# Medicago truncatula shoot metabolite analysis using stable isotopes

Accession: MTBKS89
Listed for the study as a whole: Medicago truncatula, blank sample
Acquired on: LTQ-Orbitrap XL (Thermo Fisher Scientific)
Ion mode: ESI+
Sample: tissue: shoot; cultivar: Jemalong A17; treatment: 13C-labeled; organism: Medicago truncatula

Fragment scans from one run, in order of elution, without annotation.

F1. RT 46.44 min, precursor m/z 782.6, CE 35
ProductMz	intensity
502.5	10
520.4	8
598.6	10
599.5	10
721.4	8
722.4	100
723.5	26
763.7	5

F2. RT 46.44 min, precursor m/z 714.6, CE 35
ProductMz	intensity
534.5	6
599.5	21
601.6	14
602.6	5
615.6	5
616.6	5
696.5	100
697.5	30

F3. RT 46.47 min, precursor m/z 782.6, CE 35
ProductMz	intensity
502.2	12
598.5	13
599.7	9
721.9	37
722.5	100
723.5	32

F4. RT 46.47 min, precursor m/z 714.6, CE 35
ProductMz	intensity
502.4	5
534.5	14
573.5	6
599.7	32
601.5	22
602.7	7
616.1	10
616.7	6
667.3	4
695.8	14
696.5	100
697.5	52

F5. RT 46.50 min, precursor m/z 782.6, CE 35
ProductMz	intensity
502.4	13
520.3	8
598.5	21
599.5	6
721.4	9
722.4	100
723.5	35
764.6	4

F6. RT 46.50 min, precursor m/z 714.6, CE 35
ProductMz	intensity
534.5	15
599.5	20
601.7	14
602.6	6
615.7	4
616.7	5
654.4	4
696.4	100
697.4	41

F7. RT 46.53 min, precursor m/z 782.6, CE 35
ProductMz	intensity
502.4	9
520.4	9
598.5	15
599.5	7
641.6	5
721.5	7
722.5	100
723.5	25

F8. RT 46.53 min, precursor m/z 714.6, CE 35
ProductMz	intensity
534.4	16
599.5	30
601.5	12
602.7	6
616.4	10
651.3	5
655.3	5
695.9	24
696.6	100
697.4	45

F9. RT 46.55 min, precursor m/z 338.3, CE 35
ProductMz	intensity
135.1	5
149.2	7
163.3	6
177.2	4
191.2	5
212.4	5
226.4	6
240.3	7
254.4	7
268.4	6
282.3	5
303.4	77
321.3	100

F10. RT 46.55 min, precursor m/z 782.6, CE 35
ProductMz	intensity
502.4	11
598.4	13
599.6	10
721.9	24
722.5	100
723.6	19
764.4	4

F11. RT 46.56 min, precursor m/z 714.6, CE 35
ProductMz	intensity
534.3	13
599.6	29
601.5	17
696.4	100
697.4	43

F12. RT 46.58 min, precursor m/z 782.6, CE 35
ProductMz	intensity
502.4	8
520.4	5
598.5	17
721.6	14
722.5	100
723.4	23

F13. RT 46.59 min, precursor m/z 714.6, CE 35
ProductMz	intensity
534.3	13
573.1	4
599.6	34
601.5	18
615.8	7
616.5	6
695.8	23
696.5	100
697.5	42

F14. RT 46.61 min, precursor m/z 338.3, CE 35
ProductMz	intensity
135.1	4
142.1	4
149.1	6
163.2	4
177.2	6
198.2	5
212.3	5
226.2	7
240.3	6
254.4	6
268.4	5
282.3	7
303.3	76
321.3	100

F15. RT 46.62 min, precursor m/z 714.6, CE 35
ProductMz	intensity
534.3	12
573.4	6
599.5	32
601.5	17
602.5	6
615.3	7
616.5	4
695.8	11
696.5	100
697.4	58

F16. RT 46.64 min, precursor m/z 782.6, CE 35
ProductMz	intensity
502.5	14
520.4	10
582.5	5
597.9	11
598.8	9
599.8	4
641.4	8
721.8	23
722.5	100
723.5	31

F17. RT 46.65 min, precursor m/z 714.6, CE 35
ProductMz	intensity
534.3	15
573.3	6
599.6	35
600.5	4
601.6	14
602.5	12
615.8	6
695.6	13
696.4	100
697.4	58

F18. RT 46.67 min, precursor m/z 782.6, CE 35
ProductMz	intensity
502.5	13
520.5	7
598.5	12
599.5	5
721.9	27
722.5	100
723.5	32

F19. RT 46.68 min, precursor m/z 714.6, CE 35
ProductMz	intensity
534.3	14
599.0	5
599.6	30
601.0	5
601.7	13
602.6	5
615.6	6
616.6	9
695.8	18
696.6	100
697.5	43

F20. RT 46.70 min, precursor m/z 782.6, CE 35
ProductMz	intensity
502.3	10
598.6	11
721.4	7
722.4	100
723.3	27

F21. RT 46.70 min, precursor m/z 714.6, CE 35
ProductMz	intensity
534.3	14
552.0	4
598.9	14
599.6	28
600.5	5
601.5	31
602.6	8
615.7	12
616.6	12
654.4	9
668.3	4
695.9	32
696.6	100
697.5	64

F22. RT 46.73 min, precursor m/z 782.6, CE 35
ProductMz	intensity
502.2	16
520.4	11
598.6	20
721.8	25
722.5	100
723.4	59

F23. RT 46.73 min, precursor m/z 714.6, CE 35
ProductMz	intensity
534.5	15
573.5	9
599.5	42
600.6	7
601.6	13
602.6	5
615.5	8
695.8	21
696.5	100
697.3	71

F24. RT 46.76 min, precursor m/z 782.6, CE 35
ProductMz	intensity
502.6	22
520.5	8
576.6	4
597.7	5
598.5	18
599.6	6
722.0	36
722.6	100
723.5	37

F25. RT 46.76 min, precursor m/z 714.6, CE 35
ProductMz	intensity
534.4	8
573.5	6
599.5	42
600.9	5
601.6	23
602.6	5
615.6	9
616.4	7
655.4	6
695.9	56
696.5	100
697.3	74

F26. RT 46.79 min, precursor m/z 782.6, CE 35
ProductMz	intensity
502.4	12
520.4	9
598.4	18
599.5	5
721.9	31
722.5	100
723.5	35

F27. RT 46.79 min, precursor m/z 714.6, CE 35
ProductMz	intensity
534.4	16
552.5	4
573.5	9
599.5	58
601.4	36
602.3	4
615.5	8
616.5	10
668.6	6
681.5	11
695.8	28
696.5	100
697.4	88

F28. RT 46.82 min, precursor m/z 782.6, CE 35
ProductMz	intensity
488.5	4
502.3	10
520.4	8
598.6	14
599.6	6
721.7	12
722.5	100
723.6	33

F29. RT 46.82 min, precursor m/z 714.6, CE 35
ProductMz	intensity
534.4	8
551.7	5
573.5	7
599.5	37
601.6	20
602.6	11
615.4	4
616.5	15
654.5	4
668.2	4
681.5	5
695.7	18
696.6	100
697.5	57

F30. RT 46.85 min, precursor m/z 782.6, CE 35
ProductMz	intensity
502.3	15
520.4	11
598.6	8
599.6	7
721.5	11
722.4	100
723.5	45
764.4	4

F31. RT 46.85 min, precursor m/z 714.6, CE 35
ProductMz	intensity
477.4	5
534.4	20
599.5	44
600.7	6
601.6	30
602.5	6
615.5	7
616.7	8
654.5	8
655.4	5
681.5	11
682.5	6
695.7	21
696.5	98
697.4	100

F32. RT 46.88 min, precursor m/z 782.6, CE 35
ProductMz	intensity
502.5	11
520.4	12
597.6	4
598.5	14
599.7	7
721.5	11
722.4	100
723.5	37

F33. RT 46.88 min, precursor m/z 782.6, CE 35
ProductMz	intensity
415.2	11
489.6	17
499.3	15
502.5	41
503.4	40
520.2	35
521.3	38
541.9	12
543.4	17
555.4	14
599.1	34
600.4	21
611.6	22
653.5	11
722.3	44
723.4	100
724.4	71
737.5	38
738.8	19
749.4	11
764.8	15
765.9	52

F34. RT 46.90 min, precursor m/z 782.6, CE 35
ProductMz	intensity
502.5	17
520.3	10
598.5	16
599.5	8
721.6	20
722.4	100
723.5	33
746.4	5

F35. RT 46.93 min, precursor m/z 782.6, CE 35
ProductMz	intensity
502.4	4
520.4	7
598.6	9
722.4	100
723.4	23

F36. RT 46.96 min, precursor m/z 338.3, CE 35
ProductMz	intensity
135.1	6
149.1	7
163.2	5
177.2	5
191.3	4
198.2	4
212.4	5
226.2	6
240.4	7
254.4	6
268.3	6
303.4	75
321.3	100

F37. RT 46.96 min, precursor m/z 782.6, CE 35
ProductMz	intensity
502.6	13
520.5	7
598.6	16
599.5	6
721.3	8
722.4	100
723.5	38

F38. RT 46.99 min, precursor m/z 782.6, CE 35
ProductMz	intensity
502.4	15
520.4	9
597.8	4
598.7	19
721.8	28
722.5	100
723.5	33

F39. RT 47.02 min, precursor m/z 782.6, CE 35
ProductMz	intensity
502.5	9
598.5	14
599.6	5
721.6	11
722.5	100
723.6	30

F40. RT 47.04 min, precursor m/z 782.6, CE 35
ProductMz	intensity
502.5	9
520.6	7
598.5	10
599.6	7
641.4	6
721.7	28
722.5	100
723.4	29

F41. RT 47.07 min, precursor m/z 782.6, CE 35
ProductMz	intensity
502.5	18
520.4	15
598.7	19
721.7	28
722.6	100
723.6	33

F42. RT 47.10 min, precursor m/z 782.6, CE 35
ProductMz	intensity
502.6	13
520.5	7
597.7	4
598.5	13
599.6	6
721.5	13
722.5	100
723.5	34

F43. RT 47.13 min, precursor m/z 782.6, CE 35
ProductMz	intensity
502.4	11
598.5	11
599.6	5
722.3	100
723.5	27

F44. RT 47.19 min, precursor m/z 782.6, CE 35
ProductMz	intensity
502.5	12
597.9	4
598.6	17
599.5	6
721.8	22
722.5	100
723.4	31

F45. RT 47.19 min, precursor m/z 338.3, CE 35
ProductMz	intensity
135.2	5
149.2	6
163.1	5
177.2	5
198.2	5
205.3	4
212.2	5
226.3	7
240.3	5
254.3	7
268.3	7
282.3	6
303.4	72
321.3	100

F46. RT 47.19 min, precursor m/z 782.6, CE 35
ProductMz	intensity
393.4	13
447.4	11
488.9	18
502.5	22
503.7	19
506.7	10
520.0	15
520.7	26
586.9	12
651.3	12
671.9	11
685.7	11
698.5	11
709.2	11
720.3	20
723.4	100
724.6	77
736.6	9
737.7	34
738.9	15
765.0	8
765.6	56

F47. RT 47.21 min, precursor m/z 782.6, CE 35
ProductMz	intensity
502.4	12
520.4	7
598.5	12
599.5	5
722.4	100
723.5	31

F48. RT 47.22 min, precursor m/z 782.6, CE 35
ProductMz	intensity
373.3	24
423.5	12
435.3	11
453.5	16
463.3	12
502.5	57
503.4	91
520.3	52
521.3	16
543.6	29
600.6	28
642.4	20
685.4	19
697.7	15
720.6	23
722.7	27
723.5	93
724.5	100
737.2	34
738.7	12
763.4	11
765.7	11

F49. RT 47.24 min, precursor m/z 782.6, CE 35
ProductMz	intensity
502.4	8
520.4	8
597.9	7
598.5	9
599.5	7
721.5	13
722.5	100
723.5	29

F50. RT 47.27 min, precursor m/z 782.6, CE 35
ProductMz	intensity
502.0	4
502.6	11
520.4	6
597.8	6
598.6	15
599.6	11
641.7	4
722.4	100
723.5	54

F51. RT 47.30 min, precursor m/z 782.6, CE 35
ProductMz	intensity
502.4	9
520.3	8
597.7	7
598.6	15
599.6	7
721.6	18
722.5	100
723.4	43

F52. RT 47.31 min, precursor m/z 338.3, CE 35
ProductMz	intensity
135.1	5
149.1	7
163.2	5
198.3	5
212.3	4
226.4	6
240.3	5
254.4	7
268.4	5
282.3	6
303.5	70
321.3	100

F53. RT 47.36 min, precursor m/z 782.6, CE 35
ProductMz	intensity
502.5	13
520.6	7
543.6	4
598.4	18
599.5	5
721.8	25
722.5	100
723.4	31

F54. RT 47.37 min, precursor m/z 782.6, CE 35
ProductMz	intensity
502.5	10
521.6	5
522.3	5
643.5	63
661.5	15
724.5	6
741.4	100

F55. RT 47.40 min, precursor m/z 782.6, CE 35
ProductMz	intensity
502.5	8
520.6	6
643.5	67
661.6	18
724.5	7
741.5	100

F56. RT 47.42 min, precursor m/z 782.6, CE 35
ProductMz	intensity
502.4	9
520.5	5
597.8	4
598.5	9
599.4	6
722.4	100
723.5	32

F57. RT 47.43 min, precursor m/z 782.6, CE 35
ProductMz	intensity
393.5	20
489.8	19
494.0	18
502.5	33
503.5	15
520.3	53
597.3	11
609.0	16
615.5	10
623.3	12
642.6	9
664.6	14
667.5	15
682.0	11
684.2	10
695.6	13
722.5	35
723.3	100
724.5	67
740.8	17
758.6	16
765.6	52

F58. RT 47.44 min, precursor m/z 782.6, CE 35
ProductMz	intensity
502.6	6
643.0	6
643.6	87
661.5	20
723.7	5
724.5	12
741.4	100

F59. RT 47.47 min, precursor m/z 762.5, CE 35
ProductMz	intensity
589.5	29
621.5	100
730.3	55

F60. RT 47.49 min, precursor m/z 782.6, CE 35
ProductMz	intensity
335.2	13
367.5	8
391.2	7
423.6	8
477.0	7
502.7	42
503.7	36
506.8	7
520.4	26
521.6	14
543.8	20
545.0	14
599.4	56
600.3	13
642.5	15
685.7	7
720.3	18
723.2	100
723.8	14
724.5	58
739.4	7
765.5	11

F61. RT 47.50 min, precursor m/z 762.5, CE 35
ProductMz	intensity
589.4	29
621.6	100
730.3	57

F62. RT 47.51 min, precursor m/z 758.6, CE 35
ProductMz	intensity
267.3	21
375.6	13
391.2	24
423.6	16
426.1	35
428.9	19
478.4	44
496.5	60
502.8	100
508.6	12
520.7	18
559.3	18
573.5	62
602.4	12
641.6	27
646.6	25
697.5	22
698.9	14
723.4	22
739.5	25
741.7	14
756.7	12

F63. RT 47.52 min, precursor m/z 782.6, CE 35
ProductMz	intensity
502.5	12
520.3	5
543.7	5
598.5	9
599.6	8
721.6	19
722.4	100
723.5	36
